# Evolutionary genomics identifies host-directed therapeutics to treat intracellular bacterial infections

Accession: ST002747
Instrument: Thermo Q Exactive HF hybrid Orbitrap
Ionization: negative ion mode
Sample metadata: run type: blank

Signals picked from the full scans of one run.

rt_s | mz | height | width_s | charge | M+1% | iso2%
407 | 277.8767 | 5.2e4 | 8 | - | - | -
407 | 258.9161 | 5.2e4 | 4 | - | - | -
407 | 222.8298 | 4.9e4 | 4 | - | - | -
408 | 200.8588 | 4.6e5 | 6 | - | - | -
408 | 335.8913 | 1.6e5 | 6 | - | - | -
408 | 294.8309 | 1.4e5 | 6 | 1 | 33 | -
408 | 161.9136 | 1.1e5 | 8 | - | - | -
408 | 236.8172 | 9.6e4 | 5 | - | - | -
408 | 100.9291 | 7.7e4 | 4 | - | - | -
408 | 323.9006 | 7.0e4 | 6 | - | - | -
408 | 211.8853 | 6.8e4 | 7 | - | - | -
408 | 218.8531 | 5.9e4 | 5 | - | - | -
408 | 325.8833 | 4.7e4 | 3 | - | - | -
408 | 162.9311 | 4.6e4 | 6 | - | - | -
408 | 189.9211 | 3.2e5 | 15 | - | - | -
408 | 101.9414 | 2.1e5 | 17 | - | - | -
408 | 100.9531 | 1.9e5 | 5 | - | - | -
408 | 144.8925 | 1.5e5 | 3 | - | - | -
408 | 144.9568 | 1.3e5 | 4 | - | - | -
408 | 170.8331 | 1.1e5 | 6 | - | - | -
408 | 91.0003 | 9.6e4 | 3 | - | - | -
408 | 257.8566 | 7.0e4 | 6 | - | - | -
408 | 108.9017 | 6.8e4 | 2 | - | - | -
408 | 354.0444 | 6.8e4 | 4 | - | - | -
408 | 277.8284 | 5.1e4 | 4 | - | - | -
408 | 245.8490 | 4.9e4 | 4 | - | - | -
408 | 136.8628 | 4.7e4 | 4 | - | - | -
408 | 100.9154 | 2.9e5 | 3 | - | - | -
408 | 90.9882 | 2.5e5 | 6 | - | - | -
408 | 199.8510 | 2.3e5 | 8 | - | - | -
408 | 244.8487 | 2.0e5 | 6 | - | - | -
408 | 201.8590 | 1.2e5 | 4 | - | - | -
408 | 196.8771 | 8.1e4 | 5 | - | - | -
408 | 316.0038 | 7.8e4 | 6 | - | - | -
408 | 208.1139 | 6.1e4 | 3 | - | - | -
408 | 224.9086 | 5.1e4 | 8 | - | - | -
408 | 172.8303 | 4.8e4 | 6 | - | - | -
409 | 215.8767 | 3.7e5 | 8 | - | - | -
409 | 216.0787 | 3.0e5 | 5 | - | - | -
409 | 118.9268 | 2.4e5 | 19 | - | - | -
